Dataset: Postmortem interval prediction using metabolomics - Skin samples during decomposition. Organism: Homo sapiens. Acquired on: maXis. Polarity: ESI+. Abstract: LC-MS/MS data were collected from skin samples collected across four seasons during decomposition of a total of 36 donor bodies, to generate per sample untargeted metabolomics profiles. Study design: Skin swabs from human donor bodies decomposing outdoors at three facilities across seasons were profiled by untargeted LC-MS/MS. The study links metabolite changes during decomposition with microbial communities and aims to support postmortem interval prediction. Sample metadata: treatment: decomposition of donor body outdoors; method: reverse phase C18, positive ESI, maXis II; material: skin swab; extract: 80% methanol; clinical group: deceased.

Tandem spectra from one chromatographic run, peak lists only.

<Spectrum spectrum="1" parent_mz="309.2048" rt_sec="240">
<MZ>309.201 307.183 307.161 291.188 290.155 275.206 247.152 245.187 193.080 183.039 178.103 177.128 175.147 165.065 153.055 143.051 133.108 125.098 99.086 93.066 93.050 91.056</MZ>
<abundance>10000 2032 1451 1404 984 1194 984 1016 1290 1322 887 1064 887 1161 968 952 919 1371 1306 1371 952 1081</abundance>
</Spectrum>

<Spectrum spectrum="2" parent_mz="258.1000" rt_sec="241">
<MZ>258.099 256.051 247.090 240.135 239.131 237.048 233.026 215.022 211.027 209.066 199.188 197.010 191.061 179.003 173.056 164.962 164.081 163.079 160.992 137.091 105.035 81.073</MZ>
<abundance>4556 1519 1187 4539 4434 2234 1135 10000 1519 1327 1012 1902 4363 4973 1030 1414 4275 5776 7192 1169 9966 1431</abundance>
</Spectrum>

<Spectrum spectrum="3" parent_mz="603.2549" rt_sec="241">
<MZ>367.139 366.138 365.193 365.134 262.114 261.109</MZ>
<abundance>610 1853 366 10000 486 2534</abundance>
</Spectrum>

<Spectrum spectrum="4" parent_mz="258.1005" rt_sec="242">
<MZ>241.144 241.108 240.130 239.131 233.015 216.013 215.027 209.117 199.138 191.061 183.143 183.074 180.011 178.986 164.079 163.073 160.989 146.822 142.086 106.031 105.110 105.035</MZ>
<abundance>1619 1312 1735 2566 1210 875 4214 947 977 1108 977 962 1283 802 3601 10000 3018 977 977 947 1035 4534</abundance>
</Spectrum>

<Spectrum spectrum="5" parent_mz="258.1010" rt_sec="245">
<MZ>258.102 255.064 241.141 240.134 240.116 235.030 215.022 210.069 209.068 198.019 197.009 191.056 179.005 173.049 165.074 164.081 164.057 163.076 160.990 117.094 105.037 95.086</MZ>
<abundance>7363 891 1653 1335 1637 891 10000 954 2209 1160 3069 4609 2559 1065 875 4246 1829 4182 4641 1335 1797 938</abundance>
</Spectrum>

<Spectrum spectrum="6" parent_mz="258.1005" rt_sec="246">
<MZ>258.102 240.130 233.031 215.021 214.981 209.068 207.046 197.015 191.059 179.002 174.037 165.080 164.076 163.077 161.997 160.992 160.796 124.035 120.937 117.081 106.038 105.035</MZ>
<abundance>3088 2732 1333 10000 1268 1268 1219 8457 2568 4780 1041 1366 3008 5918 1642 6929 975 1024 1138 1252 1399 2812</abundance>
</Spectrum>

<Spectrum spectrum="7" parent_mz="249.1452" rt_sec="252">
<MZ>249.145 246.099 235.096 233.183 231.157 223.153 218.000 215.140 179.023 167.082</MZ>
<abundance>10000 469 416 159 434 443 204 372 487 505</abundance>
</Spectrum>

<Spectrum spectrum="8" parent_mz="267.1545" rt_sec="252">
<MZ>267.156 265.118 251.163 249.160 247.229 246.052 245.050 243.103 217.053 207.138 205.156 205.108 203.064 189.089 184.109 181.111 175.151 163.075 151.070 95.080</MZ>
<abundance>10000 322 391 368 380 299 138 247 334 541 288 305 155 299 224 224 265 299 316 391</abundance>
</Spectrum>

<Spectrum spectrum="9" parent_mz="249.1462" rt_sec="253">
<MZ>249.145 245.102 232.112 231.144 230.076 228.105 212.198 209.185 204.129 105.041</MZ>
<abundance>10000 1642 836 836 1134 1015 1553 1194 1433 1553</abundance>
</Spectrum>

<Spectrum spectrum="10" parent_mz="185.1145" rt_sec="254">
<MZ>185.113 182.865 181.122 167.137 167.113 167.070 149.120 99.085 97.101</MZ>
<abundance>10000 299 754 327 2119 1067 981 797 384</abundance>
</Spectrum>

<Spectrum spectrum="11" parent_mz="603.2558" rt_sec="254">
<MZ>601.307 367.149 366.143 366.080 365.135 337.111 291.193 262.110 261.107</MZ>
<abundance>321 424 1777 349 10000 376 352 604 3547</abundance>
</Spectrum>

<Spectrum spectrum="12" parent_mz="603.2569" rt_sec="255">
<MZ>601.352 367.213 367.091 366.142 365.135 365.042 337.110 325.163 261.106 259.095 259.050 255.144 253.147 251.121 243.098</MZ>
<abundance>400 495 373 2852 10000 360 612 364 2654 1696 675 338 306 338 436</abundance>
</Spectrum>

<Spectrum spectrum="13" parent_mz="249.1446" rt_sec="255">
<MZ>233.115 230.149 215.024 191.050 189.047 174.084 166.102 160.994 107.041 99.046</MZ>
<abundance>4806 4156 6755 5842 1948 8051 2338 7015 7663 10000</abundance>
</Spectrum>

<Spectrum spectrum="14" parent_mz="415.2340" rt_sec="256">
<MZ>415.229 413.259 397.214 293.225 261.114 255.162 240.124 236.112 233.074 228.137 227.128 227.099 189.113 189.096 171.106 163.144 135.002 126.100 125.094 125.057 107.080 97.098</MZ>
<abundance>10000 529 457 701 1930 500 479 615 551 464 2115 608 979 901 979 464 508 558 1580 508 457 1537</abundance>
</Spectrum>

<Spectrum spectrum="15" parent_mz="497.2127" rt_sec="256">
<MZ>495.275 495.200 495.134 494.238 437.186 383.176 377.151 337.109 337.032 293.097 262.115 261.110 261.053 260.101 259.094 245.141 219.103</MZ>
<abundance>828 304 328 394 304 340 367 1288 504 312 976 10000 472 1885 7891 410 301</abundance>
</Spectrum>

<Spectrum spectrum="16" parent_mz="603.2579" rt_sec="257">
<MZ>541.310 459.138 367.144 366.137 365.230 365.134 365.046 340.954 337.103 262.119 261.110 260.102 259.095 245.141 165.049</MZ>
<abundance>317 303 691 2512 483 10000 402 336 1249 468 2678 440 1680 308 360</abundance>
</Spectrum>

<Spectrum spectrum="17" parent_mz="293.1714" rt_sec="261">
<MZ>293.169 275.210 275.169 274.133 266.117 248.128 236.131 235.115 211.157 209.156 193.120 183.099 179.103 151.084 143.104 133.103 123.111 119.087 105.076 99.024 97.094 93.064</MZ>
<abundance>10000 1652 3093 1321 1832 1292 1261 4956 1292 1592 1892 1442 1921 1621 1742 1621 2343 1771 1501 1742 1382 1261</abundance>
</Spectrum>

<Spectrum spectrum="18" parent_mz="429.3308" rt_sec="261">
<MZ>429.326 427.235 427.208 426.220 414.243 411.232 375.231 372.237 368.219 311.165 283.098 250.166 247.246 223.026 199.128 157.080 148.061 130.051 111.125 109.073 102.056 93.065</MZ>
<abundance>10000 706 551 331 325 337 419 353 375 370 325 392 717 342 337 325 2217 1103 353 337 1202 325</abundance>
</Spectrum>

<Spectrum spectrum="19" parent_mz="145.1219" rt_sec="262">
<MZ>145.124 127.113 117.091 109.103 103.074</MZ>
<abundance>10000 497 558 352 1189</abundance>
</Spectrum>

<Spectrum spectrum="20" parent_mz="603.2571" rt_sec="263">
<MZ>469.177 447.201 391.168 368.182 367.212 366.355 366.129 365.138 365.063 363.180 337.103 335.196 293.217 285.102 267.088 261.112 260.995 244.115 217.108 209.129 184.106 171.982</MZ>
<abundance>471 364 423 364 417 411 2098 10000 745 507 483 370 441 459 423 3010 435 394 358 441 429 459</abundance>
</Spectrum>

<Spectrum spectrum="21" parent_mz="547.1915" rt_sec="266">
<MZ>339.112 338.103 337.105 337.042 261.103 233.080</MZ>
<abundance>657 2032 10000 881 468 2322</abundance>
</Spectrum>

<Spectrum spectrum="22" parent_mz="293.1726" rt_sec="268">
<MZ>291.143 277.204 277.188 277.123 275.184 250.066 249.178 236.119 235.127 219.204 214.999 205.117 183.095 151.092 139.095 127.102 123.080 123.042 109.108 104.027 93.069 83.072</MZ>
<abundance>6469 8708 8939 6469 5766 6120 6120 7058 8001 5884 7883 6586 6586 10000 6704 6002 6120 9057 7294 10000 9175 9646</abundance>
</Spectrum>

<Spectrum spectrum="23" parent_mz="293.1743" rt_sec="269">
<MZ>293.171 291.239 277.181 266.158 256.181 247.140 235.130 223.136 197.068 193.846 191.109 189.127 183.097 171.098 151.055 129.055 125.097 123.049 111.083 107.086 93.064 91.058</MZ>
<abundance>10000 1425 1501 1553 1501 1654 2773 1553 1450 1705 1781 1858 4402 1807 1450 1654 1858 3867 2417 1247 1272 1959</abundance>
</Spectrum>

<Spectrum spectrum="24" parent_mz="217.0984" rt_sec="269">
<MZ>217.101 215.042 197.997 197.014 181.084 178.992 172.953 105.024 101.063 94.861</MZ>
<abundance>10000 2394 772 5288 2433 1969 1042 1351 2085 425</abundance>
</Spectrum>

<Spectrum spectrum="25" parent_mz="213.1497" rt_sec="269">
<MZ>207.055 195.138 195.031 179.998 169.077 150.064 149.063 149.029 133.096 106.028 97.062</MZ>
<abundance>2051 1282 1581 1880 1794 10000 3376 1666 2264 2179 2649</abundance>
</Spectrum>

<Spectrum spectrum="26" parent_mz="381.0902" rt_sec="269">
<MZ>381.095 379.296 379.201 379.115 363.228 309.211 307.166 305.171 240.156 234.058 233.157 233.117 233.071 215.059 209.124 189.092 172.140 149.041 148.076 137.104 113.057 109.098</MZ>
<abundance>10000 1205 1566 1205 1099 994 949 903 1024 979 934 1009 1852 873 858 889 873 1220 903 1310 844 1054</abundance>
</Spectrum>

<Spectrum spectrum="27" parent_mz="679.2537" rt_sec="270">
<MZ>366.142 365.136 351.206 338.109 337.105</MZ>
<abundance>2422 10000 608 1172 5391</abundance>
</Spectrum>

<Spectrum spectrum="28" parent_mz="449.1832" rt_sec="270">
<MZ>449.181 447.248 447.221 431.211 430.311 429.218 411.231 387.197 333.090 321.140 305.146 266.222 259.147 247.034 245.140 241.143 237.117 227.129 211.093 206.086 121.064 99.084</MZ>
<abundance>10000 1054 980 684 535 824 494 527 1202 535 552 502 1244 609 1136 593 527 799 552 552 502 511</abundance>
</Spectrum>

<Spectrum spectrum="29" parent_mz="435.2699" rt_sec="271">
<MZ>435.265 433.251 433.214 433.137 403.223 373.191 349.240 337.163 301.153 268.097 259.033 250.110 247.098 245.146 245.072 227.128 227.100 211.100 189.130 156.094 139.109 125.096</MZ>
<abundance>10000 1842 1332 701 476 605 519 605 476 458 674 493 588 701 657 822 536 450 441 657 458 441</abundance>
</Spectrum>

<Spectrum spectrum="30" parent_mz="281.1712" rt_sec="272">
<MZ>281.173 279.217 279.190 265.244 264.158 263.213 263.163 239.156 235.166 225.172 221.106 211.074 209.154 209.117 189.164 183.158 160.999 159.111 143.059 129.095 127.080 121.098</MZ>
<abundance>10000 833 1231 1364 1042 1004 1061 1231 985 1080 928 1591 1932 928 1307 1193 1326 1004 1174 1136 1307 1042</abundance>
</Spectrum>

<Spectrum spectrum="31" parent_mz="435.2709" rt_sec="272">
<MZ>435.268 433.253 433.217 433.170 417.235 415.241 374.191 353.103 347.219 335.217 317.175 299.207 267.155 261.106 245.130 233.082 228.132 228.111 223.131 207.140 163.149 149.129</MZ>
<abundance>10000 1186 2168 549 461 840 359 515 406 393 488 366 508 352 359 481 447 366 596 434 434 406</abundance>
</Spectrum>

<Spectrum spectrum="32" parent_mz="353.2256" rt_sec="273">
<MZ>353.227 351.221 351.161 337.213 336.167 333.172 310.175 305.247 293.095 285.168 279.187 255.142 247.046 231.156 225.074 215.027 174.137 149.128 125.088 123.036 107.076 101.045</MZ>
<abundance>10000 3030 893 703 834 703 732 688 717 703 790 761 673 732 1230 820 820 732 776 732 1010 908</abundance>
</Spectrum>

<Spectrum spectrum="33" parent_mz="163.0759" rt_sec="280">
<MZ>163.072 135.038 129.066 105.031 105.005</MZ>
<abundance>10000 352 361 2917 456</abundance>
</Spectrum>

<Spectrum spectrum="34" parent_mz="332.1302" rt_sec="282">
<MZ>315.118 314.207 313.201 279.233 277.212 262.134 257.141 253.179 205.116 189.112 189.090 169.122 169.082 167.135 166.058 166.041 165.055 150.064 149.061 110.070 105.032 95.080</MZ>
<abundance>550 662 1186 459 555 331 443 337 465 1373 518 411 422 534 807 540 9341 721 10000 454 839 352</abundance>
</Spectrum>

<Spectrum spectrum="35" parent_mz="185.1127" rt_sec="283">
<MZ>185.116 169.043 167.121 161.976 160.027 125.135 116.106</MZ>
<abundance>10000 802 1065 249 692 775 581</abundance>
</Spectrum>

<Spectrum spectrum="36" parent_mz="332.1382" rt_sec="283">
<MZ>332.138 315.124 313.202 297.184 260.167 197.068 192.042 190.072 189.160 189.116 183.075 165.078 165.052 165.020 151.061 149.059 149.024 147.035 126.108 123.042 118.100 93.079</MZ>
<abundance>640 959 959 591 714 676 591 615 701 873 861 836 3284 627 701 10000 1328 800 787 824 689 676</abundance>
</Spectrum>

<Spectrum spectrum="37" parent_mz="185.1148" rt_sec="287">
<MZ>172.955 170.044 167.142 167.112 161.965</MZ>
<abundance>10000 7083 6667 8956 7500</abundance>
</Spectrum>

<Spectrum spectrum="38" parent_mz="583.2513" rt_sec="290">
<MZ>338.104 337.237 337.102 335.215 269.138</MZ>
<abundance>1541 424 10000 519 1155</abundance>
</Spectrum>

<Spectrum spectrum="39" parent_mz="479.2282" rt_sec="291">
<MZ>477.323 477.286 477.251 463.363 441.269 351.124 337.095 321.176 297.201 283.113 275.197 270.133 269.137 267.163 237.098 234.082 233.078 218.144 183.101 143.112 133.090 125.021</MZ>
<abundance>939 1071 1177 433 613 482 441 515 466 433 425 441 2263 498 507 1168 10000 547 441 441 719 515</abundance>
</Spectrum>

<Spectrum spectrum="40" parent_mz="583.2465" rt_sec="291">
<MZ>583.245 581.316 581.274 512.399 339.110 338.113 337.234 337.101 337.004 335.195 270.137 269.132 267.159 267.100 265.153 227.123 209.113 193.143 185.115 137.097 123.049 101.065</MZ>
<abundance>421 715 588 421 381 2507 479 10000 473 375 381 887 1078 438 369 657 427 421 363 519 392 375</abundance>
</Spectrum>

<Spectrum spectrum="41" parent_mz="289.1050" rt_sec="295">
<MZ>289.107 261.133 246.139 243.208 235.236 226.215 203.153 175.081 169.059 125.098 125.058 124.115</MZ>
<abundance>10000 1741 1475 561 1947 1091 1741 1534 1091 1033 1445 1504</abundance>
</Spectrum>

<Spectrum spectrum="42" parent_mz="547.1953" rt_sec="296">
<MZ>545.341 487.319 339.123 338.103 337.103 337.022 234.090 233.078</MZ>
<abundance>436 406 340 2067 10000 500 313 1567</abundance>
</Spectrum>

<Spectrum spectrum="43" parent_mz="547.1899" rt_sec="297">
<MZ>545.334 545.251 339.107 338.109 337.104 335.232 335.154 261.111 234.085 233.074</MZ>
<abundance>485 393 358 2030 10000 340 375 418 329 1998</abundance>
</Spectrum>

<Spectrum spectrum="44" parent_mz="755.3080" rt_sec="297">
<MZ>697.311 696.287 695.287 635.270 575.236 515.219 459.271 455.194 415.217 365.135 335.203 327.214 313.188 313.170 302.089 254.164 253.174 253.152 212.163 210.128 180.107 94.036</MZ>
<abundance>2890 2845 8397 10000 4845 3333 2710 3111 3111 5602 2801 3466 3245 4487 3067 4576 3600 6445 2710 3600 3422 3777</abundance>
</Spectrum>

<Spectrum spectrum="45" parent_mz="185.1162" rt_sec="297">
<MZ>185.114 169.108 163.107 97.068</MZ>
<abundance>10000 793 744 810</abundance>
</Spectrum>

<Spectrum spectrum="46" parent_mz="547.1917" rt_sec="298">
<MZ>545.336 338.109 337.104 233.069</MZ>
<abundance>908 2423 10000 872</abundance>
</Spectrum>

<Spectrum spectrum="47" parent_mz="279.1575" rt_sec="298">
<MZ>279.155 263.151 261.223 261.194 259.209 237.114 233.211 203.054 201.174 196.866 191.089 189.047 187.040 185.152 171.149 163.153 156.019 139.116 131.077 119.088 97.070 95.074</MZ>
<abundance>10000 465 930 630 517 486 454 506 630 661 434 413 558 579 537 506 454 713 734 640 630 424</abundance>
</Spectrum>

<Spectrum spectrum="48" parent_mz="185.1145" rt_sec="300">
<MZ>185.113 139.100 127.150 121.070 85.103</MZ>
<abundance>10000 670 625 1101 1830</abundance>
</Spectrum>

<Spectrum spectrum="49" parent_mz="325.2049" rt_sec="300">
<MZ>325.202 323.224 323.162 309.212 307.230 307.198 298.110 289.178 283.260 271.171 269.228 263.165 238.139 235.083 231.110 215.030 189.119 181.145 157.119 153.125 143.112 135.124</MZ>
<abundance>10000 1844 1671 1527 2537 1815 1614 2566 1902 2507 1584 1440 1729 1671 1440 1470 1556 1412 1527 1700 2103 2421</abundance>
</Spectrum>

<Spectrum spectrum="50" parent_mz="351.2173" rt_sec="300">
<MZ>349.249 349.196 334.237 333.247 333.195 291.187 269.153 253.093 251.086 241.107 234.201 223.102 221.093 211.088 210.049 205.142 198.039 195.059 193.167 163.086 151.102 135.082</MZ>
<abundance>2317 10000 1490 1921 1921 1655 1622 1655 1291 1192 2881 1258 1523 2615 2119 1490 1324 1854 2218 1192 1622 1358</abundance>
</Spectrum>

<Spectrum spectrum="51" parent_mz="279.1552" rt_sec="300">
<MZ>277.179 273.078 263.148 262.226 261.220 245.217 241.099 233.222 233.121 203.088 201.154 196.138 195.132 181.119 162.072 151.147 149.060 141.135 137.134 105.026 95.014 91.054</MZ>
<abundance>3249 4142 3504 3694 10000 4205 2866 5540 3504 3059 2738 2802 3059 2611 2611 3758 5032 4396 5159 2611 2484 5413</abundance>
</Spectrum>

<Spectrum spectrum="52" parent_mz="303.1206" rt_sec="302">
<MZ>303.123 286.119 277.075 262.156 250.187 233.041 197.068 195.174 192.184 191.063 181.079 179.143 173.079 159.108 149.062 85.028</MZ>
<abundance>10000 1259 1549 1235 944 775 629 1501 1187 1622 1501 920 1307 1283 1089 1671</abundance>
</Spectrum>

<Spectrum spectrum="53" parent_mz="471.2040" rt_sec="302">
<MZ>469.182 452.328 452.182 446.179 403.156 391.056 337.104 332.198 265.144 263.164 262.093 261.217 261.113 234.084 233.065 210.150 203.183 185.116 183.013 149.058 121.064 113.097</MZ>
<abundance>1278 940 896 837 807 764 969 999 822 1395 896 793 10000 807 1527 969 778 807 822 1439 807 1072</abundance>
</Spectrum>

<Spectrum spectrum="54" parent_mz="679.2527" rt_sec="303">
<MZ>367.130 366.142 365.136 338.109 337.105 335.212 335.195</MZ>
<abundance>357 1722 10000 934 6338 320 310</abundance>
</Spectrum>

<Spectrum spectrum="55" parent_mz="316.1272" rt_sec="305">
<MZ>297.209 279.234 151.155 150.065 149.060 105.033</MZ>
<abundance>656 1285 301 1058 10000 881</abundance>
</Spectrum>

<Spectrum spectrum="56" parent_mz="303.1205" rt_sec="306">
<MZ>303.120 287.091 285.182 285.160 284.196 281.183 270.115 268.959 267.207 258.177 257.851 245.127 240.183 235.066 231.217 209.160 203.012 189.164 181.073 160.992 145.086 139.111</MZ>
<abundance>10000 762 1155 1224 1132 1108 2032 762 786 1593 531 1132 1409 670 970 993 1362 416 1779 1085 1478 901</abundance>
</Spectrum>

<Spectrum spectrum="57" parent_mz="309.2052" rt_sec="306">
<MZ>307.186 293.207 292.215 291.189 279.117 273.225 265.212 263.206 263.086 249.108 215.139 197.119 193.078 187.099 179.094 163.119 163.076 159.098 151.152 137.137 107.048 85.103</MZ>
<abundance>8738 3621 3936 10000 3465 4174 4330 3936 3543 5511 3936 4486 5195 6298 4486 5904 3543 4801 3385 4567 4014 4723</abundance>
</Spectrum>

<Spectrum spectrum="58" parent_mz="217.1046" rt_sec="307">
<MZ>217.106 215.016 204.056 199.080 198.158 197.001 160.994 158.080 141.006 105.071 105.036 93.072</MZ>
<abundance>10000 1246 1924 1355 1843 948 1355 1165 1843 1193 3359 2032</abundance>
</Spectrum>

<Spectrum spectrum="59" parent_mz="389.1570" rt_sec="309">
<MZ>387.249 379.159 372.217 365.123 359.141 350.186 345.102 333.099 313.711 309.246 284.154 277.052 247.083 233.080 195.089 185.115 177.057 172.122 149.060 149.031 124.013 111.079</MZ>
<abundance>3564 3218 3792 4483 5865 3449 3275 10000 3275 3564 3909 6037 2990 7242 3047 3678 2990 3218 3909 4081 3047 3218</abundance>
</Spectrum>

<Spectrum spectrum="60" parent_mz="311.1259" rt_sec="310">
<MZ>309.194 295.240 295.200 293.210 275.205 274.872 255.144 247.209 229.072 228.181 211.129 175.108 155.087 151.149 147.124 141.118 139.134 109.095 100.087 99.044 98.104 96.086</MZ>
<abundance>5750 10000 4419 5250 6669 5669 4669 6419 4750 5419 7085 4585 5250 5500 5250 4419 4750 6669 5419 4919 5750 5500</abundance>
</Spectrum>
